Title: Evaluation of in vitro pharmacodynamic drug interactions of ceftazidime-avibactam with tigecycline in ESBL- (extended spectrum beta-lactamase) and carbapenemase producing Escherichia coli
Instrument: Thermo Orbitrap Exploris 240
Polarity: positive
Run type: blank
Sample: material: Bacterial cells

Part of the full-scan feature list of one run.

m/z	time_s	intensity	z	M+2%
132.0984	261	5.9e4	-	-
275.1059	261	4.7e4	-	-
173.0741	261	4.1e4	-	-
139.9877	261	3.9e4	-	-
84.0806	262	3.0e5	-	-
304.1654	262	1.1e5	-	-
116.0540	262	5.3e4	-	-
180.0766	262	4.4e4	-	-
122.0629	262	4.0e4	-	-
166.0813	262	4.0e4	-	-
121.0646	263	7.4e4	-	-
146.0599	263	3.7e4	-	-
122.0704	263	3.7e4	-	-
286.1759	263	3.5e4	-	-
60.0443	264	1.1e6	-	-
142.0973	264	9.0e4	-	-
288.1915	264	3.5e4	-	-
74.0963	265	3.5e5	-	-
98.0599	265	2.3e5	-	-
166.0530	265	4.4e4	-	-
600.4668	265	3.4e4	-	-
130.0497	266	1.2e6	-	-
319.2012	266	4.1e4	-	-
252.1471	266	3.9e4	-	-
195.1490	266	3.4e4	-	-
75.0632	267	3.9e4	-	-
259.1111	268	5.5e4	-	-
234.1527	268	4.4e4	-	-
282.1445	268	3.6e4	-	-
106.0497	269	8.0e5	-	-
581.5719	269	7.1e4	-	-
344.2276	269	4.3e4	-	-
258.1447	269	4.1e4	-	-
186.1235	269	3.9e4	-	-
266.1052	269	3.6e4	-	-
60.0443	269	1.0e6	-	-
132.1050	269	4.6e4	-	-
180.1017	271	3.6e4	-	-
261.1268	271	3.3e4	-	-
74.0599	272	7.7e5	-	-
122.0848	272	8.4e4	-	-
228.4188	272	6.7e4	-	-
143.0894	272	3.8e4	-	-
102.1276	273	6.1e5	-	-
98.0599	273	2.4e5	-	-
263.1422	273	4.7e4	-	-
60.0443	274	9.7e5	-	-
106.0497	274	8.1e5	-	-
76.0391	274	6.7e5	-	-
367.2013	274	3.6e4	-	-
628.1932	274	3.6e4	-	-
130.0497	275	1.1e6	-	-
116.0880	275	7.7e4	-	-
122.0992	275	4.9e4	-	-
133.0986	275	3.7e4	-	-
260.1683	275	3.6e4	-	-
432.2795	276	4.2e4	-	-
334.2208	276	3.5e4	-	-
186.9808	277	3.6e4	-	-
235.1075	277	3.3e4	-	-
124.0390	277	3.3e4	-	-
173.0741	278	3.9e4	-	-
130.0497	279	1.2e6	-	-
116.0539	280	6.2e4	-	-
313.1755	280	5.1e4	-	-
266.1051	280	3.9e4	-	-
216.1058	280	3.7e4	-	-
168.0912	280	3.6e4	-	-
430.3636	280	3.4e4	-	-
253.1180	281	3.6e4	-	-
319.2837	281	3.5e4	-	-
74.0963	282	3.9e5	-	-
394.3525	282	5.9e4	-	-
209.1031	282	5.1e4	-	-
370.2698	282	3.5e4	-	-
301.1292	282	3.5e4	-	-
299.1598	283	4.7e4	-	-
68.0493	283	4.1e4	-	-
263.1386	285	6.9e5	1	-
76.0391	285	6.5e5	-	-
122.0785	285	1.4e5	-	-
582.5756	285	3.5e4	-	-
317.1889	285	3.4e4	-	-
131.0490	285	3.4e4	-	-
74.0599	286	7.4e5	-	-
707.4899	286	1.2e5	-	-
148.0774	286	8.6e4	-	-
154.0973	286	4.0e4	-	-
152.0704	287	5.0e4	-	-
139.1228	287	4.3e4	-	-
208.1079	287	4.2e4	-	-
107.0531	287	4.1e4	-	-
195.1490	287	3.8e4	-	-
130.0497	288	1.1e6	-	-
147.1126	288	5.7e5	-	-
116.0719	288	4.6e5	-	-
98.0599	288	2.4e5	-	-
243.0973	288	3.7e4	-	-
628.1937	288	3.5e4	-	-
121.0646	289	8.8e4	-	-
319.2013	289	4.9e4	-	-
684.2014	289	4.2e4	-	-
151.0571	289	3.2e4	-	-
95.0602	290	4.9e4	-	-
139.9877	290	3.4e4	-	-
84.0806	291	2.7e5	-	-
240.1705	291	4.5e4	-	-
94.0650	291	4.3e4	-	-
170.1286	291	3.6e4	-	-
168.0766	291	3.4e4	-	-
174.0759	291	3.2e4	-	-
130.0497	292	1.0e6	-	-
304.1765	292	1.3e5	-	-
122.0780	292	1.0e5	-	-
367.2013	292	4.5e4	-	-
76.0940	292	4.2e4	-	-
103.0582	292	4.1e4	-	-
319.2838	292	4.1e4	-	-
76.0755	293	4.5e4	-	-
305.1686	293	4.3e4	-	-
91.0525	293	3.9e4	-	-
284.1965	293	3.3e4	-	-
60.0443	294	8.2e5	-	-
88.1119	294	1.7e5	-	-
132.1048	294	5.3e4	-	-
178.0610	294	4.1e4	-	-
100.0756	294	6.7e5	-	-
114.1276	294	3.5e4	-	-
282.1445	295	5.2e4	-	-
480.3527	295	4.2e4	-	-
116.0890	295	3.7e4	-	-
130.0497	296	1.0e6	-	-
60.0443	296	7.3e5	-	-
61.0105	296	3.6e4	-	-
266.1612	296	3.6e4	-	-
320.1601	296	3.5e4	-	-
181.0970	297	1.4e5	-	-
134.0709	297	3.3e4	-	-
98.0599	298	2.5e5	-	-
256.1768	298	1.7e5	-	-
141.1133	298	1.3e5	-	-
182.1174	298	4.1e4	-	-
212.1029	298	4.0e4	-	-
307.1648	298	3.7e4	-	-
173.0742	298	3.3e4	-	-
76.0392	299	6.3e5	-	-
60.0443	300	7.0e5	-	-
166.0891	300	6.9e4	-	-
186.1235	300	4.0e4	-	-
143.0894	300	3.5e4	-	-
148.0774	301	9.6e4	-	-
228.4186	301	6.7e4	-	-
134.1060	301	4.7e4	-	-
133.0984	301	3.7e4	-	-
129.0738	301	3.5e4	-	-
266.1052	301	3.5e4	-	-
432.2796	301	3.4e4	-	-
111.0916	302	1.1e5	-	-
180.1130	302	3.6e4	-	-
130.0497	303	9.4e5	-	-
117.1021	303	4.5e5	-	-
90.0912	303	7.5e4	-	-
233.0953	303	4.3e4	-	-
85.0759	303	3.7e4	-	-
76.0392	304	6.1e5	-	-
292.1370	304	3.9e4	-	-
286.1759	304	3.5e4	-	-
101.0789	305	7.6e4	-	-
243.0973	305	3.3e4	-	-
104.0705	306	1.3e6	-	-
212.1109	306	4.5e4	-	-
200.1643	306	3.6e4	-	-
200.1279	306	3.5e4	-	-
200.1109	306	3.4e4	-	-
284.1965	306	3.3e4	-	-
130.0497	306	1.0e6	-	-
254.1610	306	3.1e5	1	-
258.1448	306	4.4e4	-	-
75.0632	306	4.3e4	-	-
259.2014	307	5.1e4	-	-
253.1181	307	4.3e4	-	-
122.0623	307	4.3e4	-	-
175.0864	307	4.0e4	-	-
301.1291	307	3.4e4	-	-
259.1110	307	3.3e4	-	-
100.0756	308	6.6e5	-	-
103.0541	308	6.2e4	-	-
139.9877	308	4.8e4	-	-
86.0973	308	4.0e4	-	-
243.2793	309	6.2e4	-	-
229.1004	310	3.9e4	-	-
279.0931	310	3.5e4	-	-
207.0875	310	3.5e4	-	-
60.0443	311	7.3e5	-	-
76.0940	311	3.3e4	-	-
117.0739	312	9.4e5	-	-
115.0865	312	4.0e5	-	-
121.0646	312	8.2e4	-	-
116.0540	312	5.3e4	-	-
283.1749	312	4.6e4	-	-
124.0391	312	4.4e4	-	-
275.1061	312	4.4e4	-	-
102.0912	312	3.3e4	-	-
130.0497	313	1.0e6	-	-
186.9808	313	4.2e4	-	-
320.1600	313	3.3e4	-	-
236.1391	314	4.0e4	-	-
76.0392	316	6.2e5	-	-
122.0829	316	2.7e5	-	-
370.2696	316	4.7e4	-	-
432.2798	316	3.7e4	-	-
141.0656	317	3.8e4	-	-
190.0861	317	3.5e4	-	-
490.8167	318	4.1e4	-	-
230.1214	318	3.4e4	-	-
116.0723	318	3.9e5	-	-
408.3681	318	4.4e4	-	-
195.0875	318	4.4e4	-	-
122.0709	318	3.5e4	-	-
261.1267	320	4.5e4	-	-
186.9808	320	4.1e4	-	-
169.0606	320	3.3e4	-	-
132.0983	321	5.8e4	-	-
168.0766	321	4.4e4	-	-
116.0889	321	4.3e4	-	-
81.0446	321	3.5e4	-	-
134.1059	321	3.2e4	-	-
94.0619	322	3.6e4	-	-
132.1035	323	1.2e5	-	-
680.4789	323	4.7e4	-	-
304.1765	323	3.5e4	-	-
236.1279	323	3.5e4	-	-
91.0523	323	3.5e4	-	-
106.0497	324	8.1e5	-	-
76.0391	324	6.5e5	-	-
128.0816	324	5.4e4	-	-
135.0274	324	4.1e4	-	-
342.1479	324	3.7e4	-	-
266.1575	324	3.7e4	-	-
344.2275	324	3.3e4	-	-
74.0599	326	8.4e5	-	-
117.0765	326	4.8e4	-	-
76.0940	326	3.6e4	-	-
61.0105	327	4.5e4	-	-
166.0907	327	4.2e4	-	-
186.1235	327	4.0e4	-	-
208.1078	327	3.8e4	-	-
296.1601	327	3.5e4	-	-
126.1007	327	3.3e4	-	-
123.0848	328	5.7e5	-	-
120.1017	328	1.3e5	-	-
103.0582	328	4.1e4	-	-
301.1291	328	3.8e4	-	-
200.1280	328	3.6e4	-	-
114.1276	328	3.3e4	-	-
130.0497	329	9.1e5	-	-
74.0963	329	3.2e5	-	-
180.0766	329	3.7e4	-	-
236.1392	329	3.5e4	-	-
294.1808	329	3.5e4	-	-
243.0973	329	3.3e4	-	-
76.0391	329	5.8e5	-	-
216.1058	329	3.3e4	-	-
106.0497	330	7.8e5	-	-
148.0774	330	8.7e4	-	-
139.0500	332	3.3e4	-	-
76.0391	333	6.0e5	-	-
166.0530	333	4.1e4	-	-
166.0813	333	3.5e4	-	-
182.1174	333	3.5e4	-	-
299.1597	333	3.3e4	-	-
116.0680	334	2.0e5	-	-
320.1600	334	4.6e4	-	-
240.1705	334	4.5e4	-	-
68.0493	334	4.2e4	-	-
125.1071	334	3.3e4	-	-
98.0599	336	2.0e5	-	-
179.1177	336	4.7e4	-	-
146.9802	336	3.2e4	-	-
92.1101	337	5.1e4	-	-
388.2538	337	3.9e4	-	-
133.0986	337	3.5e4	-	-
209.1283	338	6.2e4	-	-
103.0582	338	3.5e4	-	-
310.2120	338	3.5e4	-	-
74.0599	339	7.8e5	-	-
228.4172	339	7.4e4	-	-
261.1267	340	4.1e4	-	-
141.0657	340	3.6e4	-	-
129.0738	340	3.2e4	-	-
116.0889	341	5.9e4	-	-
117.0763	341	4.1e4	-	-
106.0497	342	7.5e5	1	-
76.0392	342	5.7e5	-	-
158.1174	342	5.3e5	-	-
112.8956	342	5.0e4	-	-
139.9877	342	4.5e4	-	-
159.0762	342	4.2e4	-	-
134.0710	342	3.3e4	-	-
122.0998	342	3.6e4	-	-
250.1184	342	3.4e4	-	-
307.1649	342	3.3e4	-	-
98.0599	343	2.0e5	-	-
628.1938	343	3.6e4	-	-
266.1612	343	3.4e4	-	-
117.0738	344	1.1e6	-	-
84.0806	344	2.9e5	-	-
181.0970	344	1.3e5	-	-
201.0868	344	3.5e4	-	-
496.4205	344	3.3e4	-	-
184.9854	345	8.8e4	-	-
166.0886	345	8.6e4	-	-
76.0392	346	6.1e5	-	-
74.0963	346	4.0e5	-	-
262.1265	346	3.2e4	-	-
120.0806	347	1.2e6	-	-
164.1279	347	1.2e5	-	-
165.1021	347	6.2e4	-	-
112.1120	347	3.8e4	-	-
100.0756	348	7.0e5	-	-
147.1126	348	5.6e5	-	-
152.1181	348	3.8e4	-	-
102.1276	349	4.6e5	-	-
145.1051	349	4.5e4	-	-
234.1527	349	4.4e4	-	-
61.0395	349	3.4e4	-	-
85.0759	349	3.3e4	-	-
370.2696	349	3.3e4	-	-
98.0599	350	1.7e5	-	-
132.0638	350	5.6e4	-	-
452.3940	350	3.5e4	-	-
168.0912	350	3.4e4	-	-
122.0826	351	2.6e5	-	-
74.0963	352	3.9e5	-	-
709.5138	352	5.0e4	-	-
252.1472	352	3.4e4	-	-
684.2016	353	4.8e4	-	-
117.0765	353	4.0e4	-	-
609.6028	353	4.0e4	-	-
253.1543	355	5.6e4	-	-
74.0599	355	7.8e5	-	-
117.0763	355	3.9e4	-	-
139.0500	356	3.8e4	-	-
186.1236	357	4.0e4	-	-
187.6416	358	4.8e4	-	-
342.1479	358	4.2e4	-	-
292.1654	358	3.6e4	-	-
182.1174	359	4.3e4	-	-
275.1059	359	3.5e4	-	-
122.0709	359	3.4e4	-	-
228.4171	360	7.3e4	-	-
151.0351	360	4.6e4	-	-
614.4828	360	4.1e4	-	-
206.0245	360	4.1e4	-	-
438.2706	361	6.8e4	-	-
160.1807	361	4.1e4	-	-
208.1079	361	3.3e4	-	-
374.2758	362	7.6e4	-	-
102.0912	363	3.8e4	-	-
234.1446	363	3.3e4	-	-
72.0806	364	1.8e6	-	-
116.0675	364	2.2e5	-	-
397.2554	364	1.0e5	-	-
312.1776	364	6.8e4	-	-
388.2916	364	5.3e4	-	-
322.1273	364	5.2e4	-	-
219.6390	364	5.0e4	-	-
279.0930	364	3.8e4	-	-
143.5972	364	3.3e4	-	-
178.0609	365	4.5e4	-	-
342.1478	365	4.5e4	-	-
299.1598	365	4.5e4	-	-
134.1061	365	4.2e4	-	-
151.0573	365	3.3e4	-	-
60.0555	367	4.7e5	-	-
150.1123	367	2.1e5	-	-
207.0875	367	4.4e4	-	-
154.0973	367	3.9e4	-	-
222.1236	367	3.7e4	-	-
139.1228	367	3.6e4	-	-
188.0705	367	3.2e4	-	-
116.0677	368	1.6e5	-	-
266.1612	368	4.8e4	-	-
180.0766	368	3.5e4	-	-
132.0653	369	1.7e6	-	-
60.0555	369	1.3e6	-	-
227.1171	369	1.1e5	-	-
74.0963	370	4.9e5	-	-
328.1945	370	3.5e4	-	-
722.5000	371	4.0e4	-	-
230.1507	371	3.2e4	-	-
98.0599	372	1.8e5	-	-
166.0884	372	6.1e4	-	-
132.1048	372	5.2e4	-	-
244.1735	372	4.4e4	-	-
125.9860	372	4.0e4	-	-
152.0817	372	3.9e4	-	-
538.5380	372	3.7e4	-	-
116.0879	374	5.8e4	-	-
261.1268	374	4.4e4	-	-
